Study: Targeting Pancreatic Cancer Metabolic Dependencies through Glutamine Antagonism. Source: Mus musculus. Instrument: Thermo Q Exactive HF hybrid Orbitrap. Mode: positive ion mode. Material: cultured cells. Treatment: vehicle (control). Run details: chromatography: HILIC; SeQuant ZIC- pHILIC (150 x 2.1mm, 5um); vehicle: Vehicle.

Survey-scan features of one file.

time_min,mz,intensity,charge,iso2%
9.44,128.0707,3.1e4,-,-
9.47,288.2019,1.0e5,-,-
9.47,88.0761,1.0e5,-,-
9.47,130.1434,8.5e4,-,-
9.47,230.1129,7.6e4,-,-
9.47,175.0577,4.8e4,-,-
9.47,200.1026,4.1e4,-,-
9.47,366.1321,3.8e4,-,-
9.47,127.0886,3.5e4,-,-
9.49,212.0388,1.7e5,-,-
9.49,121.9608,1.6e5,-,-
9.49,78.0805,1.5e5,-,-
9.49,78.0687,1.3e5,-,-
9.49,130.1742,9.6e4,-,-
9.49,284.1343,8.2e4,-,-
9.49,124.0474,6.9e4,-,-
9.49,78.0916,6.2e4,-,-
9.49,261.1436,6.1e4,-,-
9.49,122.0152,3.6e4,-,-
9.49,341.1808,3.6e4,-,-
9.49,130.9664,3.6e4,-,-
9.49,78.0347,3.4e4,-,-
9.49,760.6174,3.3e4,-,-
9.49,214.2522,3.3e4,-,-
9.49,93.8133,3.1e4,-,-
9.51,177.0869,9.9e4,-,-
9.51,748.6137,8.6e4,1,-
9.51,121.0648,7.7e4,-,-
9.51,121.9888,7.4e4,-,-
9.51,78.0470,5.3e4,-,-
9.51,78.0724,4.6e4,-,-
9.51,78.0839,4.4e4,-,-
9.51,166.0860,3.9e4,-,-
9.51,458.7225,3.5e4,-,-
9.51,111.0812,3.4e4,-,-
9.51,488.1135,3.1e4,-,-
9.51,424.1843,3.1e4,-,-
9.53,121.9834,1.9e5,-,-
9.53,101.0696,1.7e5,-,-
9.53,218.1132,1.3e5,-,-
9.53,226.0445,1.3e5,-,-
9.53,122.0059,1.2e5,-,-
9.53,782.5649,1.1e5,-,-
9.53,78.0581,1.1e5,-,-
9.53,748.6181,9.0e4,1,-
9.53,129.8374,8.6e4,-,-
9.53,129.0918,7.9e4,-,-
9.53,130.4818,7.4e4,-,-
9.53,437.1313,5.3e4,-,-
9.53,121.9662,5.1e4,-,-
9.53,121.9951,4.2e4,-,-
9.55,95.0496,2.2e5,-,-
9.55,144.0962,1.7e5,-,-
9.55,124.0852,9.0e4,-,-
9.55,211.9829,6.5e4,-,-
9.55,137.0459,6.3e4,-,-
9.55,121.0651,5.9e4,-,-
9.55,121.9901,5.7e4,-,-
9.55,212.8269,5.3e4,-,-
9.55,128.0707,4.7e4,-,-
9.55,240.0949,4.4e4,-,-
9.55,96.0641,4.3e4,-,-
9.55,228.2317,4.3e4,-,-
9.55,137.0598,4.3e4,-,-
9.55,243.0946,4.2e4,-,-
9.55,155.0705,4.0e4,-,-
9.55,692.5561,3.9e4,-,-
9.55,199.0687,3.8e4,-,-
9.55,126.0729,3.4e4,-,-
9.55,248.0262,3.2e4,-,-
9.55,195.1225,3.1e4,-,-
9.58,118.0652,1.9e5,-,-
9.58,134.0812,1.7e5,-,-
9.58,212.1500,1.7e5,-,-
9.58,447.1588,1.0e5,-,-
9.58,138.0550,7.5e4,-,-
9.58,260.1961,6.6e4,-,-
9.58,192.0866,6.6e4,-,-
9.58,170.0922,6.4e4,-,-
9.58,100.0760,5.4e4,-,-
9.58,194.1124,4.9e4,-,-
9.58,252.0950,4.8e4,-,-
9.58,204.0624,4.8e4,-,-
9.58,158.1539,4.6e4,-,-
9.58,704.5747,4.6e4,-,-
9.58,237.1087,4.4e4,-,-
9.58,192.1563,4.2e4,-,-
9.58,192.0596,3.3e4,-,-
9.60,121.9819,2.0e5,-,-
9.60,173.0814,1.5e5,-,-
9.60,88.0761,1.4e5,-,-
9.60,487.9320,9.5e4,-,-
9.60,808.5802,8.6e4,-,-
9.60,204.0632,5.4e4,-,-
9.60,131.1349,4.3e4,-,-
9.60,226.0790,4.2e4,-,-
9.60,124.0392,4.2e4,-,-
9.60,129.0649,3.9e4,-,-
9.60,121.9682,3.9e4,-,-
9.60,126.1026,3.0e4,-,-
